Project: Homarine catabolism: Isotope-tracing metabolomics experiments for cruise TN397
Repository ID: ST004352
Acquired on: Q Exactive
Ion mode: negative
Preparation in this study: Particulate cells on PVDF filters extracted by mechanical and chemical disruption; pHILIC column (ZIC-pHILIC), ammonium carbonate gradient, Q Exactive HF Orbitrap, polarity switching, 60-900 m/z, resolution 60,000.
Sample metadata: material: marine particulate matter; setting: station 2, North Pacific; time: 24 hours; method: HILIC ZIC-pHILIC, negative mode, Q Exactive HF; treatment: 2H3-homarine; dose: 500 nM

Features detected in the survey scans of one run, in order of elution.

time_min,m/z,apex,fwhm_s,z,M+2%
6.74,119.0349,6.9e4,31,-,-
6.74,203.0934,6.6e4,17,-,-
6.74,249.1785,5.9e4,13,-,-
6.74,230.1049,5.3e4,22,-,-
6.77,84.0080,1.8e5,45,-,-
6.79,172.9573,2.7e5,28,-,-
6.79,169.0976,1.9e5,94,-,-
6.79,159.0768,1.3e5,32,-,-
6.80,61.0013,4.2e5,5,-,-
6.80,76.9869,3.9e5,6,-,-
6.80,154.9466,9.1e4,26,-,-
6.80,238.1277,4.6e4,7,-,-
6.82,137.0541,6.4e4,7,-,-
6.82,196.0625,5.1e4,18,-,-
6.82,134.0589,5.1e4,8,-,-
6.82,115.0139,4.3e4,7,-,-
6.85,80.0107,4.9e4,18,-,-
6.85,149.0542,4.4e4,14,-,-
6.85,197.0828,4.2e4,6,-,-
6.85,105.9826,4.2e4,5,-,-
6.87,248.7663,5.8e4,33,-,-
6.87,154.0614,4.8e4,14,-,-
6.88,107.0491,5.0e4,7,-,-
6.91,302.0008,4.3e4,7,-,-
6.93,93.0196,7.6e4,17,-,-
6.93,96.0192,5.8e4,9,-,-
6.93,61.0431,4.7e4,6,-,-
6.94,77.9685,4.9e4,6,-,-
6.96,211.9120,6.0e4,14,-,-
6.96,140.9852,5.2e4,9,-,-
6.96,80.0107,5.1e4,6,-,-
6.96,193.0726,4.6e4,11,-,-
6.97,210.0593,1.8e5,30,-,-
6.97,121.0591,5.9e4,17,-,-
6.97,212.2353,5.3e4,10,-,-
6.97,157.0115,5.3e4,8,-,-
7.00,213.0738,1.4e5,17,-,-
7.00,61.0050,8.7e4,7,-,-
7.00,139.0583,4.7e4,8,-,-
7.02,214.0797,8.9e4,13,-,-
